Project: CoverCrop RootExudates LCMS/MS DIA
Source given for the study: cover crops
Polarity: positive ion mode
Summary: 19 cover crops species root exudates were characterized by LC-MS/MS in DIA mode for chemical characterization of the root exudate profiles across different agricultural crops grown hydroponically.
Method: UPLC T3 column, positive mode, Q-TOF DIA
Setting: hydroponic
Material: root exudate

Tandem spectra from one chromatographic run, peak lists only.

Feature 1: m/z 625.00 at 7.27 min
228.269; 170,
405.352; 109,
423.363; 799,
424.366; 239,
441.373; 1000,
442.377; 304,
511.158; 120,
569.201; 93,
581.384; 103,
599.395; 471,
600.399; 178,
605.442; 93,
609.159; 152,
617.406; 210

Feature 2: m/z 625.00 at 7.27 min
228.269; 238,
242.285; 151,
265.108; 137,
423.362; 790,
424.366; 246,
441.373; 1000,
442.377; 310,
491.240; 127,
511.158; 280,
569.200; 190,
599.394; 470,
600.398; 177,
609.159; 249,
617.405; 215

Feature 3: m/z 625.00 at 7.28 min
149.024; 213,
207.066; 265,
228.269; 329,
242.285; 323,
265.108; 276,
423.362; 823,
424.365; 244,
441.373; 1000,
442.376; 301,
511.158; 685,
569.201; 389,
599.394; 458,
609.158; 390,
617.404; 217

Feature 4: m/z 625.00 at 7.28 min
149.023; 319,
207.066; 390,
228.269; 269,
242.285; 327,
265.108; 362,
298.254; 264,
423.362; 810,
441.373; 901,
442.376; 277,
465.282; 406,
511.158; 1000,
569.200; 534,
599.394; 415,
609.158; 444

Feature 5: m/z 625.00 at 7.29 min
149.024; 315,
207.066; 403,
265.108; 343,
298.253; 314,
423.362; 964,
424.366; 285,
441.373; 1000,
442.377; 319,
465.282; 439,
495.127; 291,
511.157; 936,
569.200; 573,
599.394; 448,
609.158; 382

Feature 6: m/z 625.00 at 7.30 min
207.066; 236,
265.108; 243,
298.253; 201,
423.362; 1000,
424.366; 297,
441.373; 908,
442.377; 270,
491.241; 221,
495.127; 185,
511.158; 438,
569.200; 500,
599.395; 436,
609.159; 250,
617.406; 195

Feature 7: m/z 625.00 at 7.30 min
149.023; 182,
207.065; 233,
265.108; 264,
423.362; 1000,
424.366; 303,
441.373; 926,
442.376; 276,
491.241; 209,
511.157; 353,
569.200; 614,
570.203; 179,
599.394; 430,
609.158; 239,
617.404; 197

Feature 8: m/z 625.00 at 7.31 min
207.066; 280,
265.108; 331,
286.253; 216,
423.362; 1000,
424.366; 314,
441.373; 926,
442.376; 283,
491.241; 241,
505.335; 213,
511.157; 344,
569.200; 890,
570.204; 242,
599.394; 421,
609.158; 254

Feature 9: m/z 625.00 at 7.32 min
149.024; 192,
207.065; 282,
265.108; 355,
286.254; 237,
423.362; 647,
424.366; 191,
431.261; 199,
441.373; 630,
505.335; 273,
511.158; 265,
569.201; 1000,
570.203; 278,
599.394; 305,
609.159; 185

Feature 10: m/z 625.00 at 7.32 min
149.024; 189,
207.066; 254,
262.178; 129,
265.108; 312,
286.254; 192,
423.363; 359,
431.261; 176,
441.373; 309,
505.336; 284,
511.158; 218,
560.248; 162,
569.201; 1000,
570.204; 291,
599.396; 151

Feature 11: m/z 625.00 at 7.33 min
149.024; 162,
207.066; 224,
262.178; 109,
265.108; 263,
286.254; 143,
423.362; 178,
431.262; 153,
441.373; 164,
505.335; 252,
511.158; 188,
560.248; 204,
569.200; 1000,
570.203; 281,
620.337; 100

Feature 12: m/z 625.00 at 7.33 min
149.024; 148,
207.066; 204,
265.108; 234,
286.254; 108,
298.254; 84,
423.363; 104,
431.262; 107,
441.373; 88,
505.335; 229,
511.158; 171,
560.247; 196,
561.254; 67,
569.200; 1000,
570.203; 281
